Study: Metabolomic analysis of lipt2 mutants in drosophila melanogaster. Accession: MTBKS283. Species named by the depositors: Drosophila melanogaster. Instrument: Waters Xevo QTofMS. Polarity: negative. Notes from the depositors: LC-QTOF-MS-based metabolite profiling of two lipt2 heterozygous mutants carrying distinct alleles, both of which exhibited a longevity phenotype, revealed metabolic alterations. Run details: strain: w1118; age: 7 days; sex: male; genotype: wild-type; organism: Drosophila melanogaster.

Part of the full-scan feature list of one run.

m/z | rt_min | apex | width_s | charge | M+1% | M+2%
218.005 | 9.34 | 1.5e1 | 3 | - | - | -
129.095 | 9.34 | 3.0e0 | 3 | - | - | -
87.048 | 9.35 | 5.1e0 | 9 | - | - | -
203.990 | 9.38 | 6.1e0 | 6 | - | - | -
241.127 | 9.39 | 5.1e0 | 6 | - | - | -
70.948 | 9.39 | 3.0e0 | 8 | - | - | -
154.077 | 9.40 | 2.0e0 | 6 | - | - | -
121.034 | 9.44 | 4.1e0 | 2 | - | - | -
187.008 | 9.45 | 3.0e0 | 6 | - | - | -
188.968 | 9.46 | 1.1e1 | 4 | - | - | -
195.060 | 9.46 | 2.0e0 | 5 | - | - | -
128.001 | 9.47 | 8.1e0 | 4 | - | - | -
73.030 | 9.47 | 2.0e0 | 6 | - | - | -
240.965 | 9.49 | 9.1e0 | 7 | - | - | -
299.005 | 9.49 | 7.1e0 | 7 | - | - | -
91.007 | 9.51 | 4.1e0 | 4 | - | - | -
711.264 | 9.54 | 7.1e0 | 5 | - | - | -
143.021 | 9.54 | 6.7e0 | 5 | - | - | -
59.227 | 9.54 | 2.0e0 | 4 | - | - | -
96.969 | 9.55 | 6.1e0 | 5 | - | - | -
298.998 | 9.56 | 1.2e1 | 6 | - | - | -
732.772 | 9.56 | 1.0e1 | 7 | - | - | -
91.003 | 9.56 | 6.5e0 | 7 | - | - | -
87.048 | 9.59 | 4.1e0 | 6 | - | - | -
128.957 | 9.60 | 1.3e1 | 6 | - | - | -
270.982 | 9.61 | 3.0e0 | 6 | - | - | -
103.042 | 9.61 | 3.0e0 | 8 | - | - | -
60.018 | 9.62 | 1.0e1 | 24 | - | - | -
157.996 | 9.62 | 6.1e0 | 8 | - | - | -
154.086 | 9.62 | 3.0e0 | 4 | - | - | -
116.971 | 9.65 | 7.1e0 | 4 | - | - | -
135.042 | 9.67 | 1.4e1 | 4 | - | - | -
91.003 | 9.68 | 6.1e0 | 8 | - | - | -
157.085 | 9.69 | 1.0e1 | 13 | - | - | -
155.071 | 9.70 | 1.0e1 | 8 | - | - | -
158.988 | 9.72 | 1.1e1 | 7 | - | - | -
244.968 | 9.72 | 5.6e0 | 5 | - | - | -
113.990 | 9.73 | 4.1e0 | 3 | - | - | -
174.949 | 9.74 | 4.1e0 | 6 | - | - | -
262.121 | 9.76 | 4.1e0 | 5 | - | - | -
172.101 | 9.76 | 2.0e0 | 6 | - | - | -
223.022 | 9.79 | 4.3e0 | 6 | - | - | -
89.021 | 9.80 | 7.1e0 | 17 | - | - | -
70.944 | 9.80 | 3.0e0 | 10 | - | - | -
105.022 | 9.82 | 4.1e0 | 6 | - | - | -
201.026 | 9.83 | 1.1e1 | 9 | - | - | -
174.956 | 9.83 | 7.1e0 | 7 | - | - | -
223.011 | 9.83 | 6.8e0 | 5 | - | - | -
103.036 | 9.83 | 5.1e0 | 4 | - | - | -
143.165 | 9.84 | 2.1e0 | 6 | - | - | -
103.042 | 9.87 | 3.0e0 | 11 | - | - | -
60.015 | 9.89 | 9.3e0 | 4 | - | - | -
299.007 | 9.90 | 9.1e0 | 12 | - | - | -
191.016 | 9.90 | 2.0e0 | 6 | - | - | -
73.029 | 9.91 | 2.0e0 | 4 | - | - | -
169.045 | 9.93 | 4.1e0 | 6 | - | - | -
135.041 | 9.96 | 4.1e0 | 5 | - | - | -
128.006 | 9.97 | 1.1e1 | 6 | - | - | -
102.954 | 9.97 | 9.1e0 | 6 | - | - | -
120.035 | 9.97 | 5.1e0 | 7 | - | - | -
87.044 | 9.98 | 5.1e0 | 5 | - | - | -
111.082 | 10.00 | 3.0e0 | 3 | - | - | -
192.958 | 10.00 | 2.0e0 | 6 | - | - | -
117.055 | 10.02 | 2.0e0 | 7 | - | - | -
187.016 | 10.03 | 3.0e0 | 3 | - | - | -
105.020 | 10.03 | 3.0e0 | 5 | - | - | -
505.996 | 10.09 | 7.1e0 | 6 | - | - | -
240.972 | 10.10 | 1.2e1 | 5 | - | - | -
130.944 | 10.11 | 2.0e0 | 6 | - | - | -
223.012 | 10.12 | 6.1e0 | 8 | - | - | -
87.045 | 10.12 | 4.1e0 | 3 | - | - | -
785.159 | 10.14 | 9.1e0 | 4 | - | - | -
120.031 | 10.14 | 4.1e0 | 4 | - | - | -
89.023 | 10.16 | 1.1e1 | 4 | - | - | -
505.982 | 10.16 | 7.1e0 | 5 | - | - | -
96.958 | 10.16 | 5.1e0 | 5 | - | - | -
188.974 | 10.18 | 1.3e1 | 6 | - | - | -
158.987 | 10.18 | 1.1e1 | 8 | - | - | -
60.015 | 10.18 | 9.1e0 | 6 | - | - | -
128.002 | 10.21 | 1.0e1 | 13 | - | - | -
85.033 | 10.21 | 2.0e0 | 7 | - | - | -
94.928 | 10.22 | 2.0e0 | 6 | - | - | -
142.023 | 10.24 | 1.5e1 | 6 | - | - | -
142.018 | 10.25 | 1.4e1 | 10 | - | - | -
115.074 | 10.25 | 6.1e0 | 10 | - | - | -
102.954 | 10.25 | 6.1e0 | 8 | - | - | -
116.972 | 10.28 | 5.1e0 | 6 | - | - | -
155.072 | 10.30 | 1.5e1 | 7 | - | - | -
220.999 | 10.31 | 4.1e0 | 8 | - | - | -
201.024 | 10.38 | 1.0e1 | 10 | - | - | -
115.034 | 10.38 | 3.0e0 | 6 | - | - | -
60.016 | 10.39 | 1.0e1 | 22 | - | - | -
142.861 | 10.39 | 4.1e0 | 8 | - | - | -
101.027 | 10.39 | 3.9e0 | 5 | - | - | -
284.986 | 10.40 | 6.1e0 | 5 | - | - | -
105.017 | 10.40 | 3.0e0 | 7 | - | - | -
218.006 | 10.43 | 1.0e1 | 5 | - | - | -
115.075 | 10.43 | 5.1e0 | 4 | - | - | -
60.074 | 10.43 | 2.0e0 | 5 | - | - | -
152.069 | 10.46 | 5.1e0 | 6 | - | - | -
114.052 | 10.47 | 3.0e0 | 7 | - | - | -
105.017 | 10.47 | 3.0e0 | 7 | - | - | -
91.002 | 10.49 | 6.1e0 | 20 | - | - | -
154.086 | 10.49 | 5.1e0 | 6 | - | - | -
87.043 | 10.49 | 5.1e0 | 7 | - | - | -
101.022 | 10.50 | 1.3e1 | 3 | - | - | -
218.003 | 10.51 | 1.0e1 | 4 | - | - | -
96.965 | 10.51 | 5.1e0 | 6 | - | - | -
155.070 | 10.52 | 7.4e0 | 4 | - | - | -
158.987 | 10.53 | 1.1e1 | 4 | - | - | -
143.978 | 10.53 | 3.0e0 | 6 | - | - | -
168.097 | 10.54 | 6.1e0 | 6 | - | - | -
101.025 | 10.56 | 7.1e0 | 3 | - | - | -
128.957 | 10.57 | 1.4e1 | 11 | - | - | -
120.037 | 10.58 | 4.1e0 | 6 | - | - | -
188.976 | 10.59 | 1.5e1 | 12 | - | - | -
284.974 | 10.59 | 4.1e0 | 4 | - | - | -
242.961 | 10.59 | 4.1e0 | 5 | - | - | -
270.979 | 10.59 | 3.0e0 | 5 | - | - | -
201.021 | 10.61 | 5.8e0 | 5 | - | - | -
148.062 | 10.64 | 2.0e0 | 11 | - | - | -
154.083 | 10.65 | 4.1e0 | 9 | - | - | -
187.003 | 10.66 | 3.0e0 | 6 | - | - | -
158.988 | 10.70 | 9.9e0 | 5 | - | - | -
554.072 | 10.71 | 4.1e0 | 6 | - | - | -
156.098 | 10.71 | 3.0e0 | 7 | - | - | -
157.996 | 10.72 | 6.1e0 | 6 | - | - | -
105.023 | 10.72 | 5.1e0 | 3 | - | - | -
186.117 | 10.72 | 4.1e0 | 6 | - | - | -
61.012 | 10.72 | 3.0e0 | 5 | - | - | -
96.959 | 10.73 | 3.0e0 | 6 | - | - | -
174.958 | 10.77 | 3.0e0 | 7 | - | - | -
72.944 | 10.77 | 3.0e0 | 15 | - | - | -
244.151 | 10.78 | 5.1e0 | 5 | - | - | -
201.018 | 10.79 | 7.1e0 | 7 | - | - | -
60.016 | 10.82 | 1.0e1 | 8 | - | - | -
102.958 | 10.84 | 5.1e0 | 11 | - | - | -
96.964 | 10.84 | 4.1e0 | 7 | - | - | -
209.001 | 10.86 | 6.1e0 | 3 | - | - | -
89.023 | 10.87 | 8.1e0 | 20 | - | - | -
105.014 | 10.87 | 5.1e0 | 11 | - | - | -
179.058 | 10.87 | 3.0e0 | 10 | - | - | -
143.023 | 10.88 | 7.0e0 | 10 | - | - | -
125.041 | 10.92 | 6.1e0 | 6 | - | - | -
179.058 | 10.93 | 3.0e0 | 10 | - | - | -
91.004 | 10.96 | 5.1e0 | 4 | - | - | -
169.995 | 10.96 | 4.1e0 | 8 | - | - | -
128.001 | 10.98 | 9.1e0 | 11 | - | - | -
128.960 | 10.99 | 1.1e1 | 11 | - | - | -
163.075 | 10.99 | 5.1e0 | 7 | - | - | -
188.971 | 11.01 | 1.0e1 | 4 | - | - | -
244.148 | 11.01 | 3.0e0 | 7 | - | - | -
157.992 | 11.02 | 6.1e0 | 6 | - | - | -
223.016 | 11.02 | 5.1e0 | 9 | - | - | -
87.044 | 11.02 | 5.1e0 | 7 | - | - | -
314.989 | 11.03 | 3.0e0 | 3 | - | - | -
116.970 | 11.05 | 4.1e0 | 3 | - | - | -
102.954 | 11.09 | 6.1e0 | 5 | - | - | -
125.042 | 11.13 | 4.1e0 | 11 | - | - | -
59.756 | 11.13 | 2.0e0 | 5 | - | - | -
218.003 | 11.14 | 7.4e0 | 11 | - | - | -
158.990 | 11.16 | 8.9e0 | 6 | - | - | -
130.952 | 11.16 | 2.0e0 | 3 | - | - | -
188.974 | 11.17 | 1.0e1 | 9 | - | - | -
114.053 | 11.17 | 4.1e0 | 8 | - | - | -
89.025 | 11.19 | 9.1e0 | 11 | - | - | -
128.959 | 11.20 | 1.1e1 | 8 | - | - | -
96.967 | 11.21 | 1.2e1 | 8 | - | - | -
373.261 | 11.22 | 8.1e0 | 8 | - | - | -
116.974 | 11.22 | 6.1e0 | 5 | - | - | -
96.044 | 11.22 | 3.0e0 | 8 | - | - | -
158.993 | 11.26 | 9.1e0 | 6 | - | - | -
244.971 | 11.26 | 2.0e0 | 7 | - | - | -
898.904 | 11.29 | 9.1e0 | 3 | - | - | -
87.044 | 11.30 | 5.1e0 | 5 | - | - | -
160.204 | 11.30 | 3.0e0 | 5 | - | - | -
155.069 | 11.32 | 9.1e0 | 9 | - | - | -
168.989 | 11.35 | 1.5e1 | 14 | - | - | -
808.100 | 11.35 | 2.0e0 | 3 | - | - | -
111.087 | 11.37 | 3.0e0 | 6 | - | - | -
89.022 | 11.38 | 1.2e1 | 11 | - | - | -
212.974 | 11.41 | 1.1e1 | 4 | - | - | -
143.019 | 11.41 | 7.3e0 | 8 | - | - | -
105.022 | 11.43 | 3.3e0 | 8 | - | - | -
156.107 | 11.43 | 2.0e0 | 6 | - | - | -
60.021 | 11.44 | 7.1e0 | 4 | - | - | -
158.989 | 11.45 | 1.1e1 | 5 | - | - | -
102.960 | 11.45 | 7.1e0 | 6 | - | - | -
116.972 | 11.45 | 6.1e0 | 6 | - | - | -
128.961 | 11.48 | 1.2e1 | 11 | - | - | -
155.071 | 11.50 | 1.2e1 | 5 | - | - | -
73.031 | 11.51 | 2.0e0 | 6 | - | - | -
154.083 | 11.52 | 5.1e0 | 6 | - | - | -
105.022 | 11.54 | 8.1e0 | 3 | - | - | -
116.975 | 11.55 | 6.1e0 | 3 | - | - | -
161.081 | 11.55 | 2.0e0 | 5 | - | - | -
144.978 | 11.56 | 4.1e0 | 4 | - | - | -
128.002 | 11.57 | 7.1e0 | 11 | - | - | -
188.970 | 11.57 | 7.1e0 | 3 | - | - | -
135.046 | 11.57 | 4.3e0 | 5 | - | - | -
103.033 | 11.58 | 3.0e0 | 7 | - | - | -
577.231 | 11.59 | 2.0e0 | 4 | - | - | -
128.957 | 11.61 | 1.5e1 | 12 | - | - | -
91.000 | 11.62 | 7.1e0 | 4 | - | - | -
96.958 | 11.62 | 3.0e0 | 3 | - | - | -
87.045 | 11.64 | 4.8e0 | 15 | - | - | -
121.027 | 11.64 | 4.1e0 | 8 | - | - | -
411.293 | 11.65 | 2.0e0 | 8 | - | - | -
89.025 | 11.66 | 1.1e1 | 10 | - | - | -
144.063 | 11.68 | 3.0e0 | 4 | - | - | -
129.079 | 11.69 | 2.0e0 | 3 | - | - | -
61.023 | 11.69 | 2.0e0 | 6 | - | - | -
158.993 | 11.71 | 8.1e0 | 7 | - | - | -
157.088 | 11.71 | 7.1e0 | 13 | - | - | -
180.103 | 11.71 | 3.0e0 | 4 | - | - | -
232.116 | 11.73 | 2.0e0 | 5 | - | - | -
188.966 | 11.75 | 6.1e0 | 6 | - | - | -
70.945 | 11.75 | 2.0e0 | 7 | - | - | -
72.948 | 11.77 | 6.1e0 | 5 | - | - | -
157.990 | 11.78 | 5.1e0 | 4 | - | - | -
104.951 | 11.78 | 2.0e0 | 8 | - | - | -
116.975 | 11.79 | 4.1e0 | 6 | - | - | -
128.962 | 11.82 | 1.4e1 | 8 | - | - | -
241.153 | 11.82 | 1.0e1 | 6 | - | - | -
125.040 | 11.82 | 4.1e0 | 10 | - | - | -
155.068 | 11.84 | 1.3e1 | 15 | - | - | -
89.021 | 11.85 | 1.1e1 | 8 | - | - | -
105.023 | 11.87 | 9.1e0 | 6 | - | - | -
209.009 | 11.89 | 7.1e0 | 4 | - | - | -
128.006 | 11.89 | 6.2e0 | 8 | - | - | -
143.024 | 11.90 | 6.3e0 | 8 | - | - | -
91.003 | 11.90 | 5.1e0 | 11 | - | - | -
96.044 | 11.91 | 5.1e0 | 6 | - | - | -
99.010 | 11.91 | 2.0e0 | 4 | - | - | -
89.024 | 11.93 | 1.3e1 | 6 | - | - | -
157.995 | 11.94 | 5.7e0 | 4 | - | - | -
188.970 | 11.97 | 6.1e0 | 9 | - | - | -
103.045 | 11.97 | 2.0e0 | 4 | - | - | -
116.969 | 11.98 | 4.1e0 | 11 | - | - | -
240.969 | 11.99 | 7.1e0 | 4 | - | - | -
73.029 | 11.99 | 6.1e0 | 4 | - | - | -
157.093 | 11.99 | 6.1e0 | 8 | - | - | -
61.018 | 12.00 | 4.1e0 | 8 | - | - | -
305.121 | 12.03 | 7.1e0 | 5 | - | - | -
125.041 | 12.03 | 6.0e0 | 5 | - | - | -
121.033 | 12.03 | 5.1e0 | 4 | - | - | -
87.044 | 12.03 | 5.1e0 | 9 | - | - | -
101.019 | 12.03 | 4.1e0 | 6 | - | - | -
254.136 | 12.03 | 2.0e0 | 6 | - | - | -
102.958 | 12.04 | 1.1e1 | 4 | - | - | -
282.126 | 12.06 | 3.0e0 | 6 | - | - | -
397.309 | 12.06 | 2.0e0 | 5 | - | - | -
143.728 | 12.06 | 2.0e0 | 5 | - | - | -
155.073 | 12.08 | 8.1e0 | 8 | - | - | -
244.961 | 12.08 | 3.0e0 | 5 | - | - | -
241.166 | 12.08 | 3.0e0 | 4 | - | - | -
155.069 | 12.10 | 8.1e0 | 8 | - | - | -
168.983 | 12.10 | 7.1e0 | 6 | - | - | -
72.941 | 12.13 | 3.9e0 | 9 | - | - | -
105.019 | 12.14 | 7.1e0 | 4 | - | - | -
179.058 | 12.14 | 7.1e0 | 4 | - | - | -
96.957 | 12.17 | 3.0e0 | 15 | - | - | -
87.041 | 12.18 | 5.1e0 | 4 | - | - | -
102.955 | 12.19 | 8.1e0 | 12 | - | - | -
100.937 | 12.19 | 3.0e0 | 6 | - | - | -
188.976 | 12.21 | 4.1e0 | 6 | - | - | -
96.043 | 12.24 | 4.1e0 | 4 | - | - | -
128.001 | 12.27 | 9.1e0 | 15 | - | - | -
155.069 | 12.29 | 1.3e1 | 14 | - | - | -
130.945 | 12.29 | 6.1e0 | 6 | - | - | -
120.038 | 12.29 | 6.1e0 | 6 | - | - | -
188.964 | 12.29 | 4.1e0 | 10 | - | - | -
102.957 | 12.31 | 7.1e0 | 12 | - | - | -
100.930 | 12.31 | 4.4e0 | 8 | - | - | -
153.049 | 12.31 | 4.1e0 | 4 | - | - | -
244.153 | 12.32 | 7.1e0 | 6 | - | - | -
224.129 | 12.35 | 3.2e0 | 5 | - | - | -
72.944 | 12.38 | 4.1e0 | 6 | - | - | -
141.088 | 12.40 | 3.0e0 | 4 | - | - | -
91.001 | 12.41 | 5.1e0 | 5 | - | - | -
128.006 | 12.42 | 8.1e0 | 7 | - | - | -
61.017 | 12.45 | 4.3e0 | 6 | - | - | -
100.933 | 12.46 | 3.2e0 | 7 | - | - | -
129.973 | 12.47 | 5.1e0 | 5 | - | - | -
102.955 | 12.50 | 9.1e0 | 5 | - | - | -
89.024 | 12.54 | 1.5e1 | 21 | - | - | -
60.016 | 12.54 | 1.3e1 | 9 | - | - | -
209.002 | 12.55 | 7.1e0 | 7 | - | - | -
154.087 | 12.55 | 6.0e0 | 6 | - | - | -
242.138 | 12.56 | 1.4e1 | 4 | - | - | -
201.028 | 12.59 | 5.8e0 | 6 | - | - | -
91.003 | 12.60 | 8.1e0 | 5 | - | - | -
143.028 | 12.60 | 8.1e0 | 13 | - | - | -
157.085 | 12.60 | 6.1e0 | 10 | - | - | -
116.972 | 12.62 | 4.1e0 | 13 | - | - | -
158.988 | 12.63 | 1.0e1 | 8 | - | - | -
113.986 | 12.63 | 4.1e0 | 7 | - | - | -
194.986 | 12.63 | 3.0e0 | 6 | - | - | -
266.173 | 12.67 | 6.1e0 | 5 | - | - | -
111.027 | 12.67 | 4.1e0 | 5 | - | - | -
155.074 | 12.68 | 1.2e1 | 5 | - | - | -
171.105 | 12.68 | 2.0e0 | 6 | - | - | -
101.026 | 12.69 | 4.0e0 | 5 | - | - | -
128.955 | 12.70 | 1.4e1 | 13 | - | - | -
129.006 | 12.70 | 5.3e0 | 8 | - | - | -
87.046 | 12.70 | 5.1e0 | 4 | - | - | -
96.964 | 12.71 | 7.1e0 | 6 | - | - | -
157.997 | 12.73 | 6.1e0 | 4 | - | - | -
179.054 | 12.73 | 6.1e0 | 3 | - | - | -
99.043 | 12.73 | 6.1e0 | 4 | - | - | -
169.051 | 12.73 | 3.8e0 | 5 | - | - | -
129.974 | 12.73 | 3.0e0 | 6 | - | - | -
155.070 | 12.74 | 9.1e0 | 5 | - | - | -
116.971 | 12.77 | 6.6e0 | 4 | - | - | -
155.065 | 12.78 | 8.1e0 | 3 | - | - | -
91.003 | 12.81 | 8.1e0 | 4 | - | - | -
128.003 | 12.82 | 1.2e1 | 10 | - | - | -
60.019 | 12.83 | 1.5e1 | 10 | - | - | -
223.018 | 12.84 | 1.1e1 | 6 | - | - | -
101.026 | 12.84 | 7.0e0 | 8 | - | - | -
121.034 | 12.84 | 4.1e0 | 7 | - | - | -
228.988 | 12.84 | 3.0e0 | 3 | - | - | -
104.952 | 12.84 | 3.0e0 | 6 | - | - | -
135.055 | 12.91 | 3.0e0 | 7 | - | - | -
155.068 | 12.92 | 8.1e0 | 5 | - | - | -
101.065 | 12.92 | 2.0e0 | 4 | - | - | -
120.038 | 12.94 | 9.1e0 | 5 | - | - | -
102.959 | 12.94 | 6.1e0 | 5 | - | - | -
105.018 | 12.94 | 5.1e0 | 15 | - | - | -
72.939 | 12.94 | 3.0e0 | 3 | - | - | -
60.017 | 12.95 | 1.2e1 | 23 | - | - | -
125.037 | 12.95 | 3.8e0 | 7 | - | - | -
184.099 | 12.96 | 6.1e0 | 4 | - | - | -
535.229 | 12.97 | 1.0e1 | 6 | - | - | -
87.003 | 12.97 | 2.0e0 | 4 | - | - | -
223.017 | 12.98 | 6.1e0 | 6 | - | - | -
87.046 | 12.98 | 5.1e0 | 20 | - | - | -
61.018 | 12.98 | 3.0e0 | 13 | - | - | -
194.991 | 13.01 | 4.1e0 | 8 | - | - | -
156.105 | 13.02 | 1.3e1 | 4 | - | - | -
116.973 | 13.02 | 7.1e0 | 4 | - | - | -
228.155 | 13.02 | 4.1e0 | 4 | - | - | -
125.047 | 13.03 | 5.1e0 | 9 | - | - | -
209.002 | 13.03 | 4.8e0 | 11 | - | - | -
155.071 | 13.05 | 6.1e0 | 3 | - | - | -
87.046 | 13.05 | 5.1e0 | 20 | - | - | -
128.964 | 13.06 | 1.3e1 | 8 | - | - | -
156.102 | 13.06 | 1.2e1 | 10 | - | - | -
103.039 | 13.06 | 3.0e0 | 4 | - | - | -
128.039 | 13.08 | 2.0e0 | 6 | - | - | -
291.001 | 13.08 | 2.0e0 | 8 | - | - | -
435.122 | 13.09 | 2.0e0 | 4 | - | - | -
179.058 | 13.13 | 4.2e0 | 5 | - | - | -
202.987 | 13.16 | 6.1e0 | 7 | - | - | -
103.044 | 13.16 | 5.1e0 | 6 | - | - | -
73.027 | 13.17 | 3.0e0 | 4 | - | - | -
113.991 | 13.17 | 3.0e0 | 4 | - | - | -
129.091 | 13.18 | 3.0e0 | 6 | - | - | -
157.083 | 13.19 | 6.1e0 | 9 | - | - | -
128.956 | 13.20 | 1.2e1 | 6 | - | - | -
87.042 | 13.23 | 6.1e0 | 6 | - | - | -
212.970 | 13.23 | 4.1e0 | 7 | - | - | -
89.025 | 13.25 | 1.5e1 | 10 | - | - | -
143.024 | 13.26 | 8.8e0 | 5 | - | - | -
91.000 | 13.26 | 5.1e0 | 4 | - | - | -
300.246 | 13.26 | 4.1e0 | 7 | - | - | -
70.947 | 13.27 | 4.1e0 | 11 | - | - | -
155.071 | 13.29 | 1.1e1 | 4 | - | - | -
171.097 | 13.29 | 3.0e0 | 5 | - | - | -
530.240 | 13.30 | 7.1e0 | 6 | - | - | -
96.966 | 13.30 | 6.1e0 | 4 | - | - | -
104.951 | 13.31 | 2.0e0 | 7 | - | - | -
102.958 | 13.32 | 9.1e0 | 17 | - | - | -
116.969 | 13.32 | 5.1e0 | 6 | - | - | -
75.007 | 13.32 | 2.0e0 | 8 | - | - | -
113.992 | 13.33 | 4.1e0 | 8 | - | - | -
213.146 | 13.33 | 4.1e0 | 8 | - | - | -
114.988 | 13.33 | 2.0e0 | 8 | - | - | -
103.038 | 13.34 | 4.1e0 | 3 | - | - | -
111.026 | 13.34 | 4.1e0 | 6 | - | - | -
128.043 | 13.36 | 3.0e0 | 6 | - | - | -
141.096 | 13.38 | 5.4e0 | 3 | - | - | -
228.164 | 13.39 | 1.2e1 | 5 | - | - | -
99.049 | 13.39 | 3.0e0 | 7 | - | - | -
121.034 | 13.44 | 5.1e0 | 10 | - | - | -
87.048 | 13.44 | 5.1e0 | 15 | - | - | -
179.057 | 13.44 | 4.1e0 | 9 | - | - | -
72.944 | 13.44 | 3.0e0 | 4 | - | - | -
105.018 | 13.47 | 9.1e0 | 6 | - | - | -
91.002 | 13.48 | 9.5e0 | 8 | - | - | -
157.993 | 13.48 | 5.1e0 | 5 | - | - | -
100.932 | 13.48 | 3.0e0 | 15 | - | - | -
217.003 | 13.53 | 1.0e1 | 8 | - | - | -
114.995 | 13.54 | 3.0e0 | 6 | - | - | -
168.989 | 13.55 | 5.1e0 | 5 | - | - | -
133.000 | 13.57 | 3.0e0 | 8 | - | - | -
157.092 | 13.58 | 8.1e0 | 8 | - | - | -
313.225 | 13.58 | 5.1e0 | 6 | - | - | -
125.045 | 13.58 | 5.1e0 | 6 | - | - | -
158.993 | 13.60 | 9.1e0 | 7 | - | - | -
